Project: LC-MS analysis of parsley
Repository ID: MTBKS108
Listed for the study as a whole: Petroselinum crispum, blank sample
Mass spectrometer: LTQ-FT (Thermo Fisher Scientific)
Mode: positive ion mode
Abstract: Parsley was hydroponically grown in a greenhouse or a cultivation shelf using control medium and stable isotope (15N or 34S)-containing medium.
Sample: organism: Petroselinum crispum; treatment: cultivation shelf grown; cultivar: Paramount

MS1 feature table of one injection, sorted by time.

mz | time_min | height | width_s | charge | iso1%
411.1282 | 48.83 | 4.3e4 | 20 | - | -
393.1182 | 48.83 | 3.2e4 | 16 | - | -
680.9099 | 48.83 | 1.9e4 | 41 | - | -
518.8382 | 48.83 | 1.8e4 | 51 | - | -
855.3281 | 48.89 | 5.0e4 | 20 | 1 | 53
748.6467 | 48.89 | 2.9e4 | 60 | - | -
937.2740 | 48.96 | 1.7e5 | 20 | 1 | 43
522.2903 | 48.96 | 1.1e5 | 17 | - | -
695.2758 | 48.96 | 5.0e4 | 29 | - | -
540.1926 | 49.04 | 7.3e4 | 39 | 2 | 41
697.2482 | 49.04 | 6.8e4 | 17 | 1 | 51
732.2811 | 49.04 | 3.5e4 | 17 | - | -
537.2105 | 49.04 | 1.9e4 | 25 | - | -
573.2542 | 49.10 | 1.4e5 | 17 | - | -
565.1545 | 49.10 | 1.2e5 | 70 | - | -
687.2253 | 49.10 | 6.6e4 | 17 | - | -
675.7480 | 49.10 | 2.4e4 | 17 | - | -
560.1884 | 49.10 | 2.0e4 | 21 | - | -
436.2179 | 49.10 | 1.8e4 | 23 | - | -
370.6379 | 49.17 | 1.2e5 | 17 | - | -
733.2941 | 49.17 | 2.2e4 | 14 | - | -
610.5710 | 49.17 | 2.2e4 | 23 | - | -
892.2497 | 49.24 | 7.5e4 | 19 | - | -
425.0920 | 49.24 | 4.7e4 | 45 | - | -
791.0721 | 49.24 | 3.7e4 | 23 | - | -
614.7415 | 49.24 | 3.5e4 | 36 | - | -
738.0196 | 49.24 | 1.4e4 | 32 | - | -
1473.3098 | 49.33 | 1.1e5 | 19 | - | -
871.3322 | 49.33 | 1.0e5 | 19 | 1 | 44
584.2559 | 49.33 | 7.7e4 | 19 | - | -
551.1695 | 49.33 | 1.1e4 | 19 | - | -
761.2274 | 49.42 | 1.1e5 | 24 | - | -
737.3151 | 49.42 | 2.5e4 | 47 | - | -
566.1580 | 49.49 | 3.5e4 | 71 | - | -
665.2142 | 49.49 | 2.6e4 | 27 | - | -
510.2563 | 49.49 | 2.2e4 | 57 | - | -
646.1974 | 49.57 | 1.7e5 | 21 | 1 | 35
777.3084 | 49.64 | 1.2e5 | 33 | 1 | 44
873.3365 | 49.64 | 1.2e5 | 48 | 1 | 50
445.1686 | 49.64 | 5.0e4 | 40 | 2 | 47
793.2835 | 49.64 | 4.5e4 | 20 | - | -
575.1386 | 49.64 | 3.9e4 | 26 | - | -
466.2638 | 49.64 | 3.5e4 | 23 | - | -
1053.3731 | 49.64 | 2.3e4 | 23 | - | -
495.6684 | 49.64 | 1.9e4 | 31 | - | -
715.2739 | 49.64 | 1.6e4 | 36 | - | -
772.3537 | 49.71 | 1.6e5 | 27 | 1 | 42
689.2955 | 49.71 | 1.0e5 | 27 | 1 | 36
541.2423 | 49.71 | 6.1e4 | 38 | - | -
719.3060 | 49.71 | 5.8e4 | 33 | 1 | 55
474.1593 | 49.71 | 5.2e4 | 16 | - | -
680.3203 | 49.71 | 2.3e4 | 35 | - | -
462.2349 | 49.71 | 2.3e4 | 16 | - | -
879.3425 | 49.77 | 9.7e4 | 25 | 1 | 52
884.3316 | 49.77 | 8.3e4 | 19 | 1 | 44
579.2068 | 49.77 | 7.0e4 | 19 | - | -
649.2128 | 49.77 | 3.1e4 | 14 | - | -
831.2832 | 49.77 | 2.3e4 | 31 | - | -
897.3487 | 49.77 | 2.0e4 | 23 | - | -
472.0696 | 49.83 | 1.6e5 | 19 | 1 | 27
570.1813 | 49.83 | 4.7e4 | 17 | - | -
675.7553 | 49.83 | 2.3e4 | 73 | - | -
843.2827 | 49.83 | 2.0e4 | 26 | - | -
563.8338 | 49.83 | 1.9e4 | 104 | - | -
656.2563 | 49.88 | 3.9e4 | 19 | - | -
926.3454 | 49.88 | 3.3e4 | 36 | - | -
761.1171 | 49.88 | 3.1e4 | 47 | - | -
445.6754 | 49.88 | 1.7e4 | 23 | - | -
889.3431 | 49.88 | 1.7e4 | 32 | - | -
1127.2899 | 49.95 | 7.3e4 | 13 | - | -
612.6446 | 49.95 | 2.9e4 | 29 | - | -
515.1679 | 49.95 | 1.4e4 | 37 | - | -
869.3053 | 50.00 | 1.4e5 | 19 | 1 | 45
436.2152 | 50.00 | 2.2e4 | 23 | - | -
761.1273 | 50.00 | 2.1e4 | 35 | - | -
1255.2605 | 50.05 | 9.7e4 | 20 | 1 | 58
1205.3303 | 50.05 | 9.4e4 | 12 | 1 | 67
436.1634 | 50.05 | 7.3e4 | 23 | - | -
1169.2639 | 50.05 | 4.7e4 | 26 | - | -
356.6644 | 50.10 | 4.4e4 | 13 | - | -
357.1331 | 50.10 | 3.5e4 | 16 | - | -
1122.3615 | 50.10 | 2.3e4 | 16 | - | -
767.1668 | 50.15 | 1.2e5 | 55 | 1 | 39
518.0877 | 50.15 | 1.6e4 | 45 | - | -
823.2226 | 50.22 | 5.2e4 | 38 | - | -
425.0924 | 50.22 | 2.7e4 | 50 | - | -
476.1757 | 50.30 | 6.8e4 | 20 | - | -
587.1961 | 50.30 | 5.8e4 | 20 | - | -
769.2003 | 50.30 | 4.4e4 | 15 | - | -
555.2261 | 50.30 | 3.9e4 | 20 | - | -
891.2944 | 50.30 | 2.5e4 | 33 | - | -
584.2630 | 50.39 | 7.5e4 | 25 | - | -
478.2267 | 50.39 | 6.3e4 | 22 | - | -
537.2080 | 50.39 | 2.1e4 | 32 | - | -
464.2493 | 50.48 | 2.6e4 | 31 | - | -
824.2319 | 50.48 | 2.5e4 | 28 | - | -
462.2349 | 50.48 | 1.5e4 | 17 | - | -
356.6651 | 50.56 | 5.5e4 | 28 | - | -
905.2849 | 50.56 | 2.9e4 | 20 | - | -
436.1632 | 50.63 | 8.2e4 | 28 | - | -
847.0702 | 50.63 | 2.0e4 | 28 | - | -
801.1865 | 50.68 | 1.7e5 | 21 | 1 | 38
454.2649 | 50.68 | 4.9e4 | 13 | - | -
749.2651 | 50.68 | 4.3e4 | 13 | - | -
518.4628 | 50.68 | 2.1e4 | 35 | - | -
367.1381 | 50.73 | 1.5e5 | 15 | - | -
568.2016 | 50.73 | 1.3e5 | 20 | 1 | 34
763.2424 | 50.73 | 1.2e5 | 23 | 1 | 55
659.2533 | 50.73 | 1.1e5 | 23 | - | -
624.2166 | 50.78 | 5.5e4 | 36 | - | -
505.1358 | 50.78 | 3.4e4 | 12 | - | -
517.7174 | 50.83 | 5.5e4 | 224 | - | -
686.2586 | 50.83 | 4.6e4 | 13 | 2 | 82
1120.6097 | 50.83 | 3.9e4 | 103 | - | -
323.1275 | 50.83 | 3.7e4 | 35 | - | -
964.8284 | 50.89 | 5.7e4 | 47 | - | -
962.2452 | 50.89 | 4.4e4 | 90 | - | -
959.6727 | 50.89 | 4.1e4 | 38 | - | -
886.3390 | 50.89 | 3.6e4 | 17 | - | -
747.0877 | 50.89 | 3.4e4 | 152 | - | -
778.1798 | 50.89 | 3.1e4 | 20 | - | -
610.5662 | 50.89 | 2.8e4 | 46 | - | -
428.1665 | 50.95 | 1.2e5 | 18 | - | -
561.1968 | 50.95 | 4.3e4 | 306 | - | -
827.2882 | 50.95 | 4.2e4 | 38 | 1 | 49
560.3221 | 50.95 | 4.1e4 | 180 | - | -
857.2984 | 51.01 | 1.5e5 | 31 | 1 | 44
845.3005 | 51.01 | 1.5e5 | 33 | 1 | 38
516.9736 | 51.01 | 4.1e4 | 345 | - | -
1107.8995 | 51.08 | 5.7e4 | 23 | - | -
693.2202 | 51.08 | 4.3e4 | 32 | - | -
658.2465 | 51.08 | 3.2e4 | 39 | - | -
623.2116 | 51.15 | 1.4e5 | 35 | - | -
924.3276 | 51.15 | 1.2e5 | 39 | 1 | 52
313.0914 | 51.15 | 9.9e4 | 19 | - | -
656.2312 | 51.15 | 9.3e4 | 35 | - | -
311.1274 | 51.15 | 8.6e4 | 35 | - | -
519.2125 | 51.15 | 5.8e4 | 120 | - | -
681.3174 | 51.15 | 5.6e4 | 15 | - | -
800.2764 | 51.15 | 5.5e4 | 11 | - | -
1122.3496 | 51.15 | 4.2e4 | 87 | - | -
460.7576 | 51.15 | 2.6e4 | 34 | - | -
566.2511 | 51.21 | 7.3e4 | 15 | - | -
614.3401 | 51.21 | 6.9e4 | 35 | - | -
443.1544 | 51.21 | 5.4e4 | 19 | - | -
614.7407 | 51.21 | 4.2e4 | 169 | - | -
563.8358 | 51.21 | 2.9e4 | 32 | - | -
602.2069 | 51.27 | 6.5e4 | 15 | - | -
585.1787 | 51.27 | 6.4e4 | 15 | - | -
365.2433 | 51.27 | 5.5e4 | 15 | - | -
497.1040 | 51.27 | 4.6e4 | 15 | - | -
677.0240 | 51.27 | 4.0e4 | 115 | - | -
425.1429 | 51.27 | 3.9e4 | 20 | - | -
562.2103 | 51.27 | 3.0e4 | 24 | - | -
518.8383 | 51.27 | 2.7e4 | 81 | - | -
253.0857 | 51.27 | 2.3e4 | 131 | - | -
775.2985 | 51.27 | 2.0e4 | 24 | - | -
481.1335 | 51.33 | 7.6e4 | 13 | - | -
172.0795 | 51.33 | 1.9e4 | 59 | - | -
436.1635 | 51.41 | 1.3e5 | 59 | 2 | 49
847.2230 | 51.41 | 8.5e4 | 15 | 1 | 31
586.2789 | 51.41 | 7.3e4 | 19 | - | -
520.0876 | 51.41 | 5.9e4 | 29 | - | -
710.3056 | 51.48 | 1.4e5 | 33 | 1 | 34
869.3022 | 51.48 | 2.8e4 | 59 | - | -
613.2960 | 51.54 | 3.3e4 | 16 | - | -
702.2365 | 51.58 | 1.0e5 | 20 | 1 | 33
512.2695 | 51.58 | 9.8e4 | 16 | - | -
711.3052 | 51.58 | 4.8e4 | 35 | - | -
552.1873 | 51.58 | 2.4e4 | 121 | 2 | 57
596.2613 | 51.67 | 4.1e4 | 20 | 1 | 57
1124.1079 | 51.67 | 3.6e4 | 19 | - | -
466.2641 | 51.67 | 3.2e4 | 45 | - | -
687.2741 | 51.74 | 1.7e5 | 22 | - | -
693.1639 | 51.74 | 1.7e5 | 19 | 1 | 34
344.1399 | 51.74 | 9.3e4 | 22 | 2 | 47
504.2792 | 51.74 | 2.7e4 | 52 | - | -
524.1765 | 51.74 | 2.5e4 | 39 | - | -
694.3079 | 51.82 | 1.0e5 | 19 | - | -
461.1795 | 51.82 | 4.6e4 | 38 | - | -
863.2688 | 51.82 | 3.8e4 | 24 | - | -
599.0693 | 51.82 | 3.0e4 | 19 | - | -
654.2115 | 51.82 | 2.2e4 | 50 | - | -
871.3187 | 51.90 | 1.8e5 | 49 | 1 | 46
425.0910 | 51.90 | 5.6e4 | 19 | - | -
696.3261 | 51.90 | 3.7e4 | 19 | - | -
416.1901 | 52.07 | 5.2e4 | 19 | - | -
452.6773 | 52.07 | 5.0e4 | 30 | - | -
903.3476 | 52.07 | 4.6e4 | 24 | - | -
576.1691 | 52.07 | 3.6e4 | 24 | - | -
130.0496 | 52.14 | 2.1e4 | 130 | - | -
712.3219 | 52.22 | 1.2e5 | 21 | - | -
356.6641 | 52.22 | 1.1e5 | 16 | - | -
445.1688 | 52.22 | 7.8e4 | 25 | - | -
596.2544 | 52.22 | 3.3e4 | 36 | - | -
529.2567 | 52.31 | 1.1e5 | 21 | - | -
827.2030 | 52.31 | 6.3e4 | 21 | - | -
172.0795 | 52.31 | 2.7e4 | 65 | - | -
688.2582 | 52.40 | 5.2e4 | 35 | - | -
481.1345 | 52.40 | 3.7e4 | 55 | - | -
